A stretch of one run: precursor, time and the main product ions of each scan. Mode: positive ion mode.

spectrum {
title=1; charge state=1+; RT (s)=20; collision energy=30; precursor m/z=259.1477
m/e;rel_int
199.566;100.0
115.840;79.5
199.584;78.8
70.137;75.0
112.804;73.3
87.976;64.8
65.412;64.7
65.083;60.7
}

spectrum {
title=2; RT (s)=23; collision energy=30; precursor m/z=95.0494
m/e;rel_int
95.049;100.0
67.055;44.9
}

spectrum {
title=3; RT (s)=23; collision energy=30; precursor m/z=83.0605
m/e;rel_int
83.060;100.0
56.050;2.4
}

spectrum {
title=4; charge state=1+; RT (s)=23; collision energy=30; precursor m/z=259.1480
m/e;rel_int
177.001;100.0
132.989;96.7
115.017;95.1
244.934;93.8
228.950;90.1
181.194;89.6
51.946;88.9
88.123;88.6
172.970;87.8
190.856;86.3
180.793;86.0
208.899;85.7
69.033;84.8
204.882;84.4
}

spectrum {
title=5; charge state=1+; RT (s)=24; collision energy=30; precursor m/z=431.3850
m/e;rel_int
95.086;100.0
81.070;81.8
67.054;77.8
228.196;75.0
193.158;70.5
83.086;63.5
140.154;61.1
107.086;60.6
163.149;60.1
227.890;54.9
228.022;53.9
211.113;53.3
238.292;51.6
282.055;51.4
}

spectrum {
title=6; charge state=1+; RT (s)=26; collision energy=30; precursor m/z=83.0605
m/e;rel_int
83.061;100.0
56.050;1.9
}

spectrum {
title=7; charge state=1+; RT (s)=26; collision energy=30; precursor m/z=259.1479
m/e;rel_int
119.895;100.0
63.945;86.1
161.114;82.4
129.895;79.5
184.042;77.5
76.906;74.3
}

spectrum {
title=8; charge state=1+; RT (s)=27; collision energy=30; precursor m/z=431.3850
m/e;rel_int
228.196;100.0
81.070;96.0
95.086;80.3
97.101;68.3
67.054;55.3
318.198;52.1
205.195;47.1
107.085;46.9
216.051;46.4
}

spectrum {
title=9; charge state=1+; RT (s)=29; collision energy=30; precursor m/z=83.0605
m/e;rel_int
83.060;100.0
56.050;2.1
}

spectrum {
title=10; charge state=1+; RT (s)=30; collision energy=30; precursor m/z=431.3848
m/e;rel_int
81.070;100.0
95.086;73.8
228.197;62.7
163.149;56.0
143.141;51.2
83.085;50.8
243.924;50.0
169.112;49.6
212.751;46.5
}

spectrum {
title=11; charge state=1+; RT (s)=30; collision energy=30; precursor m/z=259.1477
m/e;rel_int
202.666;100.0
135.326;54.5
104.179;51.4
57.518;49.0
}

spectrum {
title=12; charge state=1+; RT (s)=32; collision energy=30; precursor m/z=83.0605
m/e;rel_int
83.060;100.0
56.050;1.9
}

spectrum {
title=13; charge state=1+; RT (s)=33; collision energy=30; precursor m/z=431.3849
m/e;rel_int
97.102;100.0
199.938;95.5
81.070;93.9
95.086;83.7
228.196;79.4
107.086;67.3
173.133;60.7
63.910;54.1
255.792;52.2
158.863;47.4
}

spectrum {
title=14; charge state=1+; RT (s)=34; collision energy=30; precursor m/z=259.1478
m/e;rel_int
117.246;100.0
201.322;91.6
78.045;86.7
106.850;85.5
94.423;83.9
85.228;77.0
98.043;75.8
68.349;72.8
}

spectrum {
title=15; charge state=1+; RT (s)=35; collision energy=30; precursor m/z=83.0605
m/e;rel_int
83.060;100.0
56.050;2.2
}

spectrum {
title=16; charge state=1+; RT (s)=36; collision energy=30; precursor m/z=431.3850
m/e;rel_int
197.150;100.0
95.086;84.6
228.195;32.0
366.779;27.6
70.978;23.6
227.013;23.4
250.258;23.0
73.000;20.3
}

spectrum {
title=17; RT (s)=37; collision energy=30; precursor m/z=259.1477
m/e;rel_int
163.419;100.0
143.703;98.5
229.789;91.7
147.868;86.2
120.757;85.8
54.326;81.5
67.274;77.4
}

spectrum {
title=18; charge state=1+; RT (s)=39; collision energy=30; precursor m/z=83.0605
m/e;rel_int
83.060;100.0
56.050;2.0
}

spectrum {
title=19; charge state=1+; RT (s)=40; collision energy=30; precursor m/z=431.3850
m/e;rel_int
95.086;100.0
288.348;74.8
228.197;69.1
331.923;68.6
192.046;64.0
81.070;62.1
322.295;62.1
373.239;56.7
}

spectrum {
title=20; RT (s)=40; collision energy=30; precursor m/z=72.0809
m/e;rel_int
72.081;100.0
55.055;21.0
}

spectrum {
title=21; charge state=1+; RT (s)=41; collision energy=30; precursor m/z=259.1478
m/e;rel_int
153.202;100.0
82.402;81.3
141.663;77.2
58.054;70.4
}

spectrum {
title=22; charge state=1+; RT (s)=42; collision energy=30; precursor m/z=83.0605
m/e;rel_int
83.060;100.0
56.050;2.2
}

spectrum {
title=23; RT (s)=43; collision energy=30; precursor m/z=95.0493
m/e;rel_int
95.049;100.0
67.054;71.8
}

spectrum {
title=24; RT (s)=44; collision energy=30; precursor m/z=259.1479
m/e;rel_int
184.441;100.0
147.466;88.9
226.843;87.5
62.102;87.4
104.626;85.1
183.742;81.9
53.215;79.7
74.041;79.1
}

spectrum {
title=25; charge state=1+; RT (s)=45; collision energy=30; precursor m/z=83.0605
m/e;rel_int
83.060;100.0
56.050;2.1
}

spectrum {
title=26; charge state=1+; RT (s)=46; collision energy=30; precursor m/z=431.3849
m/e;rel_int
95.085;100.0
175.149;75.2
312.211;62.8
321.384;60.3
93.070;53.9
191.990;51.4
199.763;51.4
}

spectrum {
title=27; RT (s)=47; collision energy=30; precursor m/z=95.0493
m/e;rel_int
95.049;100.0
67.054;42.5
}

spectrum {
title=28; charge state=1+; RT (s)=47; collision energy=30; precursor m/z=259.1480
m/e;rel_int
187.197;100.0
54.614;96.9
126.301;94.9
53.861;94.3
55.397;93.6
87.983;90.3
60.460;87.6
}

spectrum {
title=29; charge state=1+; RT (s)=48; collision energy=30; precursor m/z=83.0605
m/e;rel_int
83.060;100.0
56.050;2.1
}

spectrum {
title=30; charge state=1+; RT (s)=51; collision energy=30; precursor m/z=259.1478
m/e;rel_int
200.323;100.0
257.135;55.2
181.312;50.2
196.336;50.0
86.376;48.2
141.553;46.5
54.914;42.9
}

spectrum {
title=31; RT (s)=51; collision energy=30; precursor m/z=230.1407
m/e;rel_int
230.140;100.0
124.087;3.2
77.098;1.6
}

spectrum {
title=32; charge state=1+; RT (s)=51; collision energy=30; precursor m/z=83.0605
m/e;rel_int
83.060;100.0
56.050;2.0
}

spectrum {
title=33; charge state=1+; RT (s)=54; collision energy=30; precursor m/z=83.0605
m/e;rel_int
83.060;100.0
56.050;1.9
}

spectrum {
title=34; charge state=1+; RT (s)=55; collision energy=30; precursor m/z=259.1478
m/e;rel_int
186.121;100.0
113.518;91.9
63.989;89.6
53.311;89.5
57.749;87.5
140.468;79.4
}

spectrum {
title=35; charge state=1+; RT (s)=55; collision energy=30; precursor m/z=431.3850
m/e;rel_int
197.177;100.0
95.085;25.2
304.177;22.6
400.687;21.1
382.854;19.9
78.979;17.7
}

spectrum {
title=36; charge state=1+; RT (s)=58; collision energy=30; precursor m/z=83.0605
m/e;rel_int
83.060;100.0
56.050;2.2
}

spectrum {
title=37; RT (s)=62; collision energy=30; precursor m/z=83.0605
m/e;rel_int
83.060;100.0
56.050;1.9
}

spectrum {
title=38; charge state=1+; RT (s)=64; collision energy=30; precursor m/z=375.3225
m/e;rel_int
173.118;100.0
172.134;87.8
67.055;65.8
79.055;57.5
98.999;56.7
197.846;51.5
}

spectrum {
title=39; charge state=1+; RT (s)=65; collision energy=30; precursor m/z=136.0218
m/e;rel_int
136.022;100.0
109.011;3.1
}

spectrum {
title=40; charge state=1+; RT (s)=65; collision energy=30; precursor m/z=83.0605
m/e;rel_int
83.061;100.0
56.050;1.9
}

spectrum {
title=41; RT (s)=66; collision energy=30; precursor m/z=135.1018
m/e;rel_int
135.100;100.0
73.065;96.9
78.740;94.4
71.451;82.4
109.758;81.0
103.035;71.7
54.482;71.2
57.506;71.0
}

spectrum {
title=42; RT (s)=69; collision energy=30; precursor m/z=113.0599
m/e;rel_int
113.060;100.0
69.034;99.3
70.065;25.7
96.081;21.0
}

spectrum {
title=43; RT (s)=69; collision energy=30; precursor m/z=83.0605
m/e;rel_int
83.060;100.0
56.050;2.1
}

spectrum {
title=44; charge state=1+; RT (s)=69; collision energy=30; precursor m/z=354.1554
m/e;rel_int
292.022;100.0
182.936;95.4
338.299;94.6
344.937;88.4
202.226;86.6
}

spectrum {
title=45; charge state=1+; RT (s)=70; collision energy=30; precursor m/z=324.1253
m/e;rel_int
113.060;100.0
109.028;78.6
138.975;23.6
72.098;23.2
}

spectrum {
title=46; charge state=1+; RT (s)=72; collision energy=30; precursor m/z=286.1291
m/e;rel_int
198.155;100.0
198.174;24.2
87.881;21.4
}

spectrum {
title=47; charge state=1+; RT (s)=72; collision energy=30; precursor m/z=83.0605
m/e;rel_int
83.061;100.0
56.050;2.0
}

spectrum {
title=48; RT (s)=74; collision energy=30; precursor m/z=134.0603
m/e;rel_int
134.060;100.0
52.371;2.7
}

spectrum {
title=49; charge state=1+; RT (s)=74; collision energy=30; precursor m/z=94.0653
m/e;rel_int
94.065;100.0
}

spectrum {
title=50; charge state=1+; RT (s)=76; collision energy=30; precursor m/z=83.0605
m/e;rel_int
83.061;100.0
56.050;1.9
}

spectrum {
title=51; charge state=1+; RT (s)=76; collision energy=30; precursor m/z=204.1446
m/e;rel_int
204.145;100.0
144.104;13.1
51.034;0.9
51.037;0.6
116.109;0.5
}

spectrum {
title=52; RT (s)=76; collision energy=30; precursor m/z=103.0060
m/e;rel_int
103.006;100.0
75.995;8.0
}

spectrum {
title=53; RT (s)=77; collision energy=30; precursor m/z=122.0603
m/e;rel_int
122.061;100.0
79.054;17.1
81.070;8.8
}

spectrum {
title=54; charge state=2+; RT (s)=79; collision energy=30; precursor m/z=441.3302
m/e;rel_int
89.060;100.0
133.086;64.5
71.086;28.0
177.112;18.8
80.054;18.8
85.101;10.0
221.138;8.2
102.068;7.8
340.210;7.6
246.937;6.2
580.100;5.4
395.714;5.3
206.745;5.3
344.697;5.2
}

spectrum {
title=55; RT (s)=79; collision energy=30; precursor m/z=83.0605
m/e;rel_int
83.061;100.0
56.050;2.2
}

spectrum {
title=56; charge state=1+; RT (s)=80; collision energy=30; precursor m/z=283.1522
m/e;rel_int
283.152;100.0
115.037;6.6
89.060;2.2
109.028;1.9
272.107;0.5
}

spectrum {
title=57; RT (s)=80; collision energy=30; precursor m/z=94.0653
m/e;rel_int
94.065;100.0
68.101;0.8
}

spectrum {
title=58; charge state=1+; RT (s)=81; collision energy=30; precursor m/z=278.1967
m/e;rel_int
197.187;100.0
99.044;37.3
229.833;18.1
191.885;14.8
}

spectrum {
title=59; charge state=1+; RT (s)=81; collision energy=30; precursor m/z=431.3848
m/e;rel_int
95.086;100.0
81.070;93.2
201.005;81.3
107.085;76.8
375.188;71.7
314.109;71.3
181.842;68.6
123.845;64.6
331.115;61.0
}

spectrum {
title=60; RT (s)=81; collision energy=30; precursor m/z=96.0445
m/e;rel_int
96.045;100.0
57.977;2.1
57.962;1.9
80.911;1.8
74.883;1.7
84.902;1.7
78.953;1.7
83.995;1.6
80.906;1.6
79.982;1.6
80.880;1.5
66.969;1.5
56.007;1.5
55.926;1.4
}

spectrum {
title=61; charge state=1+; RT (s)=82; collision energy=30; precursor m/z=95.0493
m/e;rel_int
95.049;100.0
67.054;67.6
}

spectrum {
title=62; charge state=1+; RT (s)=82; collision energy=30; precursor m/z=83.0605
m/e;rel_int
83.060;100.0
56.050;2.2
}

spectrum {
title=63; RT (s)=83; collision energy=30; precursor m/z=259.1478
m/e;rel_int
217.061;100.0
215.045;87.2
189.066;79.0
241.061;73.8
213.066;69.2
216.052;45.8
185.071;27.7
161.071;23.3
233.056;23.2
175.051;14.0
202.039;13.4
71.013;13.3
231.077;12.5
187.050;11.8
}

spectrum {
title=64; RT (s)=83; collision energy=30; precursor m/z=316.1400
m/e;rel_int
199.947;100.0
180.876;56.8
209.023;54.5
305.831;53.0
}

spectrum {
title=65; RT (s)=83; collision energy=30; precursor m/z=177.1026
m/e;rel_int
177.103;100.0
149.024;3.8
}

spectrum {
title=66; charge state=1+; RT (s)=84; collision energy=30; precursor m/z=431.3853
m/e;rel_int
81.070;100.0
95.085;65.2
228.197;56.3
173.134;54.6
210.209;45.4
229.849;42.7
}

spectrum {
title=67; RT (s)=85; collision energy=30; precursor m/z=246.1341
m/e;rel_int
228.187;100.0
226.180;27.8
182.182;7.4
242.911;7.3
235.849;6.8
99.072;5.8
}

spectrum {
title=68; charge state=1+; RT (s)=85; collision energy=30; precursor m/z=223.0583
m/e;rel_int
223.058;100.0
55.762;1.0
}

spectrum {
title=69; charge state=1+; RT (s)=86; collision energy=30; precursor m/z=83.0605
m/e;rel_int
83.061;100.0
56.050;1.9
}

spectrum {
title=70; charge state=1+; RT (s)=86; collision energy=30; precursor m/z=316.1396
m/e;rel_int
149.867;100.0
157.160;99.1
218.954;88.6
220.846;86.8
220.273;78.3
}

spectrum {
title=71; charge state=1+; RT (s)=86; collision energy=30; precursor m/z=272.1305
m/e;rel_int
109.028;100.0
110.032;86.8
120.445;22.3
177.315;21.7
92.642;20.7
246.389;20.4
66.283;20.4
133.633;19.8
78.165;19.6
}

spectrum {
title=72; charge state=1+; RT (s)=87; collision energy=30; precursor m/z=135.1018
m/e;rel_int
73.065;100.0
104.319;76.1
97.273;74.4
62.408;67.8
64.387;66.4
}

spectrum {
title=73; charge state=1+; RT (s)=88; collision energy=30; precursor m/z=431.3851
m/e;rel_int
81.070;100.0
228.195;84.5
131.084;58.3
95.086;53.4
151.849;49.3
50.038;40.0
}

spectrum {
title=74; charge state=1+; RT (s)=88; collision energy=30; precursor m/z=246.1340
m/e;rel_int
201.282;100.0
56.779;68.2
173.044;67.6
144.639;64.8
56.214;61.4
59.865;57.7
}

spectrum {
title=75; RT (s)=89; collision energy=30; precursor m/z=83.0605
m/e;rel_int
83.060;100.0
56.050;2.3
}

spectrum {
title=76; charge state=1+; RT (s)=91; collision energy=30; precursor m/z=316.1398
m/e;rel_int
281.001;100.0
113.060;87.7
109.028;74.6
56.933;73.5
55.980;73.0
279.967;71.5
131.951;68.3
}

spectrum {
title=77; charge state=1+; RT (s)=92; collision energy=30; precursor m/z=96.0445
m/e;rel_int
96.045;100.0
68.050;3.3
}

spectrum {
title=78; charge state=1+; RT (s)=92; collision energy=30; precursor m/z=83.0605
m/e;rel_int
83.060;100.0
56.050;2.4
}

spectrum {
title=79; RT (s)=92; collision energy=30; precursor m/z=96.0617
m/e;rel_int
68.050;100.0
}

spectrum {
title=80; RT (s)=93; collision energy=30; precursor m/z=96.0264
m/e;rel_int
68.050;100.0
}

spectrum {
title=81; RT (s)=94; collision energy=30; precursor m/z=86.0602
m/e;rel_int
86.060;100.0
69.034;6.4
}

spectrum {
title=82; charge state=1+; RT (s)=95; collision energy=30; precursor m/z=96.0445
m/e;rel_int
96.044;100.0
68.050;3.1
}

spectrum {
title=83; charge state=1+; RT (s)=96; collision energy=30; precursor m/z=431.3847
m/e;rel_int
95.085;100.0
81.070;89.9
202.960;74.2
87.104;62.0
154.826;61.7
178.784;58.3
137.970;58.0
67.054;54.7
}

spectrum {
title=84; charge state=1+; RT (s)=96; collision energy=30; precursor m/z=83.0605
m/e;rel_int
83.060;100.0
56.050;2.2
}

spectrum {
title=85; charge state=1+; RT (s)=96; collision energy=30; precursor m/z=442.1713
m/e;rel_int
346.358;100.0
204.213;90.5
188.983;84.3
96.992;83.1
}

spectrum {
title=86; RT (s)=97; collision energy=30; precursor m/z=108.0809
m/e;rel_int
108.081;100.0
93.057;0.8
78.035;0.7
}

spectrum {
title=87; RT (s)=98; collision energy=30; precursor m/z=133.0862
m/e;rel_int
89.060;100.0
92.495;26.7
57.104;25.7
88.354;25.3
89.788;24.7
115.057;24.4
}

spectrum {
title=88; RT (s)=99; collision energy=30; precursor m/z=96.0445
m/e;rel_int
96.045;100.0
68.050;2.9
}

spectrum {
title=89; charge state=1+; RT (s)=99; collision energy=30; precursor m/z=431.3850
m/e;rel_int
95.086;100.0
81.070;85.7
304.179;76.6
228.195;75.4
310.338;56.8
163.149;54.3
67.054;54.2
}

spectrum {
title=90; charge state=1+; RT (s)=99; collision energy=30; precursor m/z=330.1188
m/e;rel_int
202.319;100.0
279.679;59.1
92.761;57.5
68.697;55.9
57.853;54.7
}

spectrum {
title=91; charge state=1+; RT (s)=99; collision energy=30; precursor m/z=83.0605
m/e;rel_int
83.060;100.0
56.050;2.4
}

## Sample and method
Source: Homo sapiens
Instrument: Thermo Q Exactive Plus Orbitrap
This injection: material: jejunum lumen supernatant; method: HILIC, positive mode; time: time point 1; factor: Time point 1
Study: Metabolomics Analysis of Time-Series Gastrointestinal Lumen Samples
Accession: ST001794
